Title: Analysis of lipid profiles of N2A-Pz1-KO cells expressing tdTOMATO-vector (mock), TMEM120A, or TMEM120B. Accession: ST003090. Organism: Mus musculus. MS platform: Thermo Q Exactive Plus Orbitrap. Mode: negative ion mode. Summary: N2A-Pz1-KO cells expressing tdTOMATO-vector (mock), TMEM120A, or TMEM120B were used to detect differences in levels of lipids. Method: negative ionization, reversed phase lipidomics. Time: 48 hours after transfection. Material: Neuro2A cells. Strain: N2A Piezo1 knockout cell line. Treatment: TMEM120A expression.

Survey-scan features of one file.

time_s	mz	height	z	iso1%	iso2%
774	265.1478	1.1e6	-	-	-
775	873.5528	6.7e5	1	58	16
776	353.3422	7.0e5	1	22	-
776	790.5530	4.4e5	1	23	-
776	821.5561	6.0e5	1	52	-
777	311.2954	2.4e7	1	22	2
777	834.5302	6.2e6	-	-	-
777	786.5309	4.9e6	1	45	-
777	647.4654	3.0e6	1	40	9
777	810.5307	2.5e6	1	51	14
777	911.5677	2.2e6	1	55	-
777	373.3129	1.1e6	1	23	-
777	417.3199	5.6e5	1	26	-
777	849.5528	4.8e5	1	48	-
778	393.2984	5.9e5	1	28	-
778	856.5144	5.8e5	1	57	-
780	365.3423	7.2e5	1	29	-
780	858.5305	4.3e5	-	-	-
781	847.5741	6.3e5	-	-	-
782	836.5484	4.8e6	1	70	-
782	399.3286	4.7e5	-	-	-
783	367.3579	2.1e6	1	23	4
783	801.5668	2.0e6	-	-	-
783	673.4827	1.6e6	1	39	-
784	761.5839	2.2e7	1	46	11
784	843.5879	1.5e6	1	51	15
784	737.5376	4.3e5	-	-	-
784	823.5986	4.2e5	-	-	-
784	337.3110	9.2e6	1	27	-
784	746.5347	7.6e5	1	45	-
785	875.5684	1.1e6	1	58	-
785	871.5734	1.8e6	-	-	-
785	664.4190	6.3e5	1	32	11
785	764.5927	4.8e5	-	-	-
786	866.5791	1.7e6	1	42	-
786	969.5723	5.2e5	1	57	-
786	887.5677	1.8e7	1	53	-
787	749.5370	5.9e5	-	-	-
787	863.5685	2.0e7	1	50	15
787	846.5510	1.2e6	1	45	10
788	764.5470	2.0e7	1	45	11
788	945.5725	5.8e5	1	52	-
789	812.5466	2.1e6	1	61	-
789	824.6034	1.5e6	1	46	14
790	796.6550	1.5e6	-	-	-
791	913.5833	1.4e6	1	51	-
791	363.3266	1.2e6	1	31	-
791	699.4981	7.7e5	-	-	-
791	758.5815	8.3e5	1	44	15
791	797.6585	7.0e5	1	29	6
791	723.4980	5.7e5	-	-	-
792	775.5518	4.8e6	1	46	10
793	569.4980	4.9e5	1	27	-
793	381.3736	6.6e5	-	-	-
793	736.4929	5.7e5	1	48	12
794	325.3110	5.6e5	1	26	-
794	788.5468	2.1e7	1	47	-
794	568.4945	1.4e6	-	-	-
794	787.5994	6.5e5	-	-	-
795	838.5642	2.4e6	1	52	-
797	766.5187	5.0e5	-	-	-
797	748.9495	4.4e5	2	80	-
797	790.5619	4.3e7	1	45	12
797	852.5793	6.1e5	-	-	-
798	889.5835	1.2e7	1	53	-
798	872.5658	1.9e6	-	-	-
798	850.6212	8.6e5	-	-	-
798	203.0326	4.5e5	-	-	-
799	793.5710	1.1e6	1	16	-
799	873.5697	9.6e5	-	-	-
799	792.2854	6.4e5	-	-	-
799	851.6246	4.7e5	1	29	9
800	862.3376	4.4e5	1	48	-
801	790.2793	1.1e7	1	31	-
802	594.5100	2.4e6	1	37	11
802	766.2351	1.3e6	-	-	-
802	778.5630	8.5e5	1	43	12
802	203.0325	5.1e5	-	-	-
802	793.5367	4.5e5	-	-	-
803	898.5812	1.0e6	1	55	16
803	852.2959	6.9e5	1	42	-
804	816.5773	2.2e7	1	51	15
804	675.4985	1.3e6	-	-	-
806	597.4845	1.1e6	1	38	10
807	852.2727	4.5e5	-	-	-
807	688.4935	3.2e6	1	40	9
807	814.5619	3.0e6	1	50	-
807	802.5613	1.1e6	1	45	-
807	849.5895	1.0e6	1	53	-
807	501.4157	9.4e5	1	29	7
807	570.4657	7.8e5	1	50	33
807	793.2534	4.7e5	1	29	-
808	811.6214	5.9e6	1	49	13
808	750.5681	4.0e6	1	47	12
808	915.5991	1.0e6	1	56	-
808	585.4845	5.7e5	1	39	-
808	676.5021	5.2e5	-	-	-
808	725.5135	4.1e5	1	39	-
808	582.5101	8.7e5	1	40	9
808	768.2312	4.1e5	-	-	-
809	840.5796	3.8e6	1	54	-
809	762.5104	3.8e6	1	48	-
809	325.1841	8.2e5	-	-	-
809	558.4658	4.9e5	1	37	37
809	738.5085	9.3e6	1	44	10
809	866.5949	3.5e6	1	48	-
809	774.5678	2.2e6	1	47	-
809	203.0326	9.2e5	-	-	-
809	536.3562	5.2e5	1	27	-
809	810.6152	4.4e5	-	-	-
810	701.5138	1.6e6	1	45	-
810	798.5672	6.7e5	1	46	-
811	714.5088	8.6e6	1	46	-
811	804.5777	3.4e6	1	48	13
811	265.1478	1.3e6	-	-	-
811	465.3310	1.0e6	1	29	33
811	489.3753	9.4e5	1	44	-
811	722.5138	8.7e5	1	48	11
811	875.6048	7.1e5	1	47	-
811	339.1997	5.4e5	1	25	-
811	891.5992	2.9e6	1	53	14
811	860.3583	1.3e6	1	36	8
811	894.6101	7.6e5	1	45	-
812	788.5261	4.1e6	1	49	12
812	718.3155	2.2e6	1	32	6
812	339.3265	8.6e6	-	-	-
812	311.1685	8.4e5	1	27	-
813	842.5950	5.1e6	1	57	-
813	789.6147	3.2e6	1	49	14
813	709.5528	8.6e5	1	40	12
813	776.5834	9.8e6	1	45	-
813	766.5323	1.4e6	1	20	-
814	340.3298	2.1e6	-	-	-
814	866.2291	1.2e6	1	28	30
814	831.5961	8.5e5	-	-	-
814	893.2476	8.1e5	1	32	-
814	917.6146	7.6e5	1	58	18
814	803.5825	4.5e5	-	-	-
815	890.2730	5.1e6	1	34	7
815	874.5817	7.5e5	1	46	14
815	854.5949	4.3e5	1	48	-
815	792.5778	2.1e7	1	47	12
815	830.5926	1.5e6	-	-	-
816	852.6365	5.8e6	1	50	15
816	762.9648	9.4e5	2	75	-
817	395.3892	6.6e5	1	26	-
819	803.6020	1.2e6	-	-	-
819	599.4999	2.4e6	1	36	8
820	900.5969	1.7e6	1	55	17
820	826.5974	9.5e5	-	-	-
820	794.5499	6.2e5	1	54	12
820	880.6101	6.2e5	-	-	-
820	815.6303	4.3e5	1	46	-
820	821.5684	5.0e5	-	-	-
820	804.6045	4.5e5	-	-	-
821	802.5988	2.5e6	-	-	-
821	572.4812	2.2e6	1	34	25
821	878.6517	1.9e6	1	53	-
821	818.5927	7.5e7	1	49	14
821	658.5411	6.6e5	1	48	-
821	536.5043	5.6e5	-	-	-
821	827.6010	5.0e5	-	-	-
822	596.5255	2.1e7	1	41	8
822	407.3892	1.1e6	1	26	-
823	365.3422	8.0e6	1	28	-
824	764.5260	1.2e7	1	47	-
824	748.5311	4.1e6	1	49	-
824	674.5143	2.8e6	1	41	13
824	409.4048	2.0e6	1	34	-
824	818.3099	2.3e8	1	34	6
824	690.5091	1.3e6	1	42	-
824	1175.7776	1.0e6	1	82	31
824	1014.5299	8.6e5	-	-	-
825	880.3264	8.2e6	1	43	10
825	740.5241	7.9e6	1	47	11
825	797.2660	2.9e6	-	-	-
825	822.2870	1.7e6	-	-	-
825	804.2948	1.3e6	1	33	-
825	728.5237	1.1e6	1	48	-
825	391.3579	7.6e5	1	30	-
825	852.6152	7.5e5	-	-	-
825	744.5564	4.5e5	1	57	-
825	724.5292	1.2e7	1	47	11
825	752.5256	6.8e5	-	-	-
825	702.5359	6.0e5	-	-	-
825	250.1448	5.5e5	1	18	-
826	312.2906	2.2e6	1	25	-
826	1042.5604	6.3e5	1	53	-
826	700.5296	4.4e6	-	-	-
826	778.5417	5.3e5	-	-	-
826	893.6140	5.0e5	-	-	-
827	846.6166	5.0e6	-	-	-
828	622.5416	9.5e5	1	42	-
828	774.5462	9.1e5	-	-	-
828	990.2669	4.2e5	1	54	-
828	806.5945	4.2e5	-	-	-
829	716.5243	4.4e7	1	45	11
829	794.2658	2.9e7	1	30	29
829	821.2837	5.6e6	-	-	-
829	701.5329	2.0e6	-	-	-
829	847.6196	1.2e6	-	-	-
829	423.4204	8.3e5	1	27	-
829	775.5501	8.1e5	-	-	-
829	297.1527	7.9e5	1	28	-
829	844.6102	3.4e7	1	51	-
829	750.5468	7.5e6	1	47	14
829	868.6102	2.6e6	1	51	-
829	353.3422	2.3e6	1	28	-
829	745.5484	8.3e5	-	-	-
829	523.0202	8.2e5	-	-	-
829	926.6124	6.5e5	1	54	19
829	798.2699	6.2e5	-	-	-
829	379.3579	5.2e5	-	-	-
830	598.5420	4.9e5	-	-	-
830	688.5295	4.8e5	1	60	-
830	381.3735	4.3e5	-	-	-
830	906.6253	4.1e5	1	47	-
831	742.5396	4.3e7	1	45	12
831	790.5411	2.0e7	1	52	13
831	311.1684	1.8e6	-	-	-
832	832.6081	2.2e6	-	-	-
832	778.5987	9.2e6	-	-	-
832	894.6260	8.9e5	1	64	-
833	833.6113	1.1e6	1	29	9
834	768.5473	6.2e6	1	20	5
834	779.6021	4.5e6	1	27	7
834	828.6130	1.0e6	1	54	13
834	816.5564	4.8e5	-	-	-
834	817.5591	4.3e5	-	-	-
835	610.5417	4.1e5	1	38	-
835	766.5413	5.0e7	1	50	-
836	676.5299	1.7e6	-	-	-
836	754.5415	9.8e5	-	-	-
836	807.6235	8.2e5	-	-	-
838	730.5396	1.8e6	1	48	-
838	804.6140	3.1e7	1	51	13
838	792.5572	1.2e7	1	54	-
838	817.6455	1.3e6	1	63	16
838	790.5985	7.4e5	-	-	-
838	595.5414	6.3e5	-	-	-
839	918.3037	9.5e7	1	37	7
839	894.2599	2.1e7	1	35	32
839	921.2780	5.7e6	1	37	6
839	726.5452	4.5e6	1	56	12
839	870.6259	3.1e6	1	59	-
839	265.1477	2.2e6	1	12	9
839	325.1840	1.6e6	-	-	-
839	981.3242	1.5e6	1	27	7
839	339.1996	1.2e6	1	26	-
839	487.3788	1.0e6	1	31	-
839	677.5333	8.0e5	-	-	-
839	886.6178	6.7e5	1	56	18
839	312.1718	4.4e5	-	-	-
839	584.5450	1.4e6	1	21	-
839	858.6255	9.4e5	1	57	-
840	820.6089	6.4e6	1	54	16
841	702.5452	2.1e7	1	42	10
841	830.6291	7.7e6	1	51	-
841	583.5415	4.1e6	-	-	-
841	980.3208	3.8e6	-	-	-
841	880.6674	1.8e6	1	54	17
841	904.2889	5.0e5	-	-	-
841	367.3578	3.3e7	1	27	3
841	623.0143	4.1e5	-	-	-
842	756.5574	6.1e5	-	-	-
842	854.6306	7.6e5	1	49	22
843	832.6356	1.1e6	-	-	-
843	539.5151	1.1e6	-	-	-
844	846.6261	4.1e7	1	51	15
844	393.3735	4.3e6	1	31	4
844	718.5410	7.6e5	1	52	18
844	776.5620	1.6e6	1	47	10
845	869.6781	7.8e5	1	57	-
845	906.6827	5.2e5	1	57	-
845	844.6655	4.8e5	-	-	-
846	768.5572	8.8e6	1	49	13
846	624.5572	3.0e6	1	50	12
846	929.6309	5.6e5	-	-	-
846	449.4360	5.6e5	1	34	-
847	752.5622	6.2e6	1	48	13
847	846.3431	1.1e6	1	42	-
847	843.6632	8.0e5	-	-	-
847	818.6294	7.3e5	-	-	-
847	744.5553	2.8e7	1	46	12
847	728.5607	5.8e6	1	50	-
847	437.4361	5.8e5	-	-	-
847	908.6408	4.7e5	1	65	-
848	1018.2980	1.6e7	1	40	8
848	994.2541	3.1e6	1	35	33
848	1021.2725	1.5e6	-	-	-
848	928.6275	9.8e5	-	-	-
848	599.4888	5.3e5	-	-	-
848	451.4517	1.0e6	-	-	-
849	730.5661	6.8e5	1	26	-
849	1080.3149	7.9e5	-	-	-
849	896.6412	4.7e5	1	55	-
850	794.5726	3.4e6	1	49	-
850	826.5593	4.6e5	-	-	-
850	849.6019	4.3e5	-	-	-
850	203.0330	4.5e5	-	-	-
851	600.5123	4.2e5	-	-	-
852	1022.2756	5.4e5	-	-	-
853	872.6413	9.8e6	1	54	-
853	779.5810	6.7e5	1	32	-
853	650.5726	9.0e5	1	45	12
853	822.5802	4.2e5	-	-	-
854	856.6469	5.9e5	-	-	-
854	625.5049	1.3e6	1	50	10
854	778.5775	1.2e6	-	-	-
855	807.6333	4.0e6	-	-	-
855	860.6417	6.7e5	-	-	-
856	381.3736	1.2e6	1	30	-
857	806.6300	8.1e6	-	-	-
857	770.5731	4.4e6	1	47	15
857	1118.2922	1.7e6	1	42	-
857	808.6364	1.1e6	1	24	-
857	898.6569	6.7e5	1	56	-
857	675.5219	4.4e5	-	-	-
858	835.6541	4.8e5	-	-	-
859	651.5203	1.4e6	1	45	-
860	914.6489	6.5e5	-	-	-
860	832.6450	1.6e7	1	51	15
860	845.6786	2.6e6	1	51	15
860	704.5616	6.5e5	-	-	-
861	754.5785	1.8e6	1	50	-
861	623.5733	9.1e5	1	44	-
861	842.6761	5.0e5	1	53	16
863	730.5763	9.8e6	1	47	12
863	797.5918	4.1e5	-	-	-
863	859.6659	8.4e5	-	-	-
863	567.5469	5.9e5	1	40	-
864	796.5887	7.6e5	-	-	-
864	849.6458	6.1e5	-	-	-
865	874.6570	6.9e6	1	53	15
865	871.6939	4.8e6	1	54	-
865	858.6627	1.5e6	-	-	-
866	701.5373	1.1e6	-	-	-
866	646.5643	7.3e5	1	47	-
866	780.5934	6.4e5	-	-	-
866	868.6914	5.3e5	1	44	18
866	572.4319	4.0e5	1	44	-
867	652.5883	2.8e6	-	-	-
868	395.3892	8.0e6	1	29	4
868	687.5793	1.3e6	1	46	14
868	653.5917	1.2e6	-	-	-
869	756.5939	2.0e6	1	47	-
869	421.4049	1.7e6	-	-	-
869	655.5627	5.6e5	1	34	12
869	900.6724	2.6e6	1	56	-
869	772.5887	1.4e6	1	50	14
869	677.5377	7.6e5	1	50	-
869	628.5437	4.0e5	1	40	35
870	627.5206	2.7e6	1	41	9
871	679.6090	9.7e5	-	-	-
871	422.4082	5.4e5	-	-	-
872	798.6041	8.4e5	1	56	14
873	678.6056	2.1e6	-	-	-
873	713.5947	6.0e5	1	43	-
873	479.4831	4.5e5	-	-	-
873	727.5737	5.1e5	1	43	-
874	707.5954	4.7e5	-	-	-
874	653.5361	6.4e6	1	43	11
874	859.6944	6.5e5	-	-	-
874	681.5801	5.2e5	-	-	-
874	629.4919	4.6e5	1	65	35
874	727.5526	4.2e5	-	-	-
874	656.5105	4.0e5	1	28	-
875	704.6209	2.3e6	1	49	13
875	835.6645	1.1e6	-	-	-
875	697.5440	4.7e5	1	46	-
875	491.4831	5.3e5	1	36	9
876	493.4987	1.0e6	1	35	-
876	732.5934	4.0e5	-	-	-
877	834.6613	2.1e6	-	-	-
878	679.5534	5.8e6	1	45	11
878	703.5530	5.5e6	1	47	11
878	860.6786	3.1e6	1	54	-
878	870.7073	1.3e6	1	45	-
879	566.5518	4.6e5	-	-	-
880	758.6094	3.6e6	-	-	-
880	1027.6042	8.7e5	1	55	-
880	760.6159	4.4e5	1	26	-
880	873.7098	4.6e6	-	-	-
880	875.7161	7.4e5	1	22	-
880	692.6212	5.5e5	1	49	15
882	874.7130	2.6e6	-	-	-
882	598.5526	5.7e5	1	38	-
882	595.5781	9.6e6	1	40	8
882	759.6128	1.7e6	-	-	-
882	877.6753	4.8e5	1	29	-
883	531.4688	5.9e5	1	15	-
883	656.5753	5.2e5	1	49	-
883	729.5681	4.7e5	-	-	-
884	784.6249	6.7e5	-	-	-
884	886.6935	4.0e5	-	-	-
885	529.4622	7.2e6	1	38	-
885	680.6214	4.7e6	1	48	12
885	902.6883	3.1e6	1	55	-
885	715.6103	1.7e6	1	42	10
887	800.6196	8.2e5	1	56	-
